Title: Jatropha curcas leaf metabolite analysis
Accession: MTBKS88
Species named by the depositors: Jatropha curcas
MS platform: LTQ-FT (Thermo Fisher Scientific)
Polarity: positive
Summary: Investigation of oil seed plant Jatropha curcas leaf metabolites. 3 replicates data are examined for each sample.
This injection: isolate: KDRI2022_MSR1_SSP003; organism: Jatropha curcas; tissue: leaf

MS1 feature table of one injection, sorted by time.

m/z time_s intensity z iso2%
811.376 320 5.6e3 - -
249.202 320 4.2e3 - -
304.634 320 4.2e3 - -
505.362 320 3.8e3 - -
305.136 320 3.4e3 - -
380.028 320 3.4e3 1 63
491.336 320 3.3e3 - -
405.459 320 2.9e3 - -
405.196 320 2.7e3 - -
380.032 321 2.0e4 1 11
235.177 321 1.9e4 1 -
249.206 321 1.3e4 1 -
271.183 321 6.4e3 - -
304.643 321 5.0e3 - -
249.204 321 3.5e3 - -
305.142 321 3.4e3 - -
405.208 321 3.3e3 2 -
507.310 325 5.8e3 - -
290.846 327 2.0e4 - -
410.849 327 1.8e4 - -
562.798 327 1.5e4 - -
646.759 327 1.5e4 - -
478.836 327 1.1e4 - -
630.784 327 7.3e3 - -
648.241 327 7.0e3 - -
488.793 327 6.2e3 - -
245.115 327 5.0e3 - -
647.209 327 4.2e3 - -
404.831 327 3.8e3 - -
494.793 327 3.1e3 - -
664.731 329 1.4e4 - -
580.770 329 1.3e4 - -
292.845 329 1.3e4 - -
898.645 329 1.1e4 - -
814.683 329 1.1e4 - -
287.160 329 1.0e4 - -
730.721 329 1.0e4 - -
1068.566 329 7.4e3 - -
816.680 329 5.9e3 - -
572.754 329 5.0e3 - -
746.658 329 4.7e3 - -
496.808 329 4.1e3 - -
426.810 329 4.1e3 - -
510.776 329 4.0e3 - -
426.818 329 3.7e3 - -
1150.529 329 3.7e3 - -
578.749 329 3.4e3 - -
640.743 329 3.1e3 - -
342.853 329 3.1e3 - -
360.833 330 2.1e4 - -
512.782 330 1.3e4 - -
358.826 330 1.3e4 - -
206.884 330 1.3e4 - -
274.868 330 1.3e4 - -
832.654 330 1.3e4 - -
358.832 330 1.3e4 - -
1084.539 330 1.1e4 - -
998.581 330 1.1e4 - -
916.616 330 1.1e4 - -
678.676 330 1.0e4 - -
748.693 330 9.9e3 - -
274.871 330 9.6e3 - -
694.669 330 9.6e3 - -
442.791 330 9.5e3 - -
1066.567 330 8.6e3 - -
1000.578 330 8.5e3 - -
846.613 330 7.9e3 - -
292.840 330 6.8e3 - -
458.756 330 6.7e3 - -
846.582 330 6.7e3 - -
610.694 330 6.5e3 - -
982.606 330 6.1e3 - -
344.859 330 5.9e3 - -
830.640 330 5.6e3 - -
746.681 330 5.3e3 - -
276.871 330 5.1e3 - -
914.596 330 5.1e3 - -
594.722 330 4.6e3 - -
360.824 330 4.3e3 - -
662.704 330 4.2e3 - -
680.674 330 3.9e3 - -
578.763 330 3.9e3 - -
762.628 330 3.7e3 - -
1142.621 330 3.5e3 - -
376.797 330 2.7e3 - -
680.705 332 2.1e4 - -
628.692 332 2.0e4 - -
1014.554 332 2.0e4 - -
1016.552 332 1.8e4 - -
376.807 332 1.7e4 - -
290.841 332 1.7e4 - -
794.617 332 1.7e4 - -
287.156 332 1.5e4 1 -
1030.528 332 1.5e4 - -
948.565 332 1.5e4 - -
442.783 332 1.3e4 - -
771.654 332 1.3e4 - -
273.137 332 1.3e4 - -
694.649 332 1.2e4 - -
652.700 332 1.2e4 - -
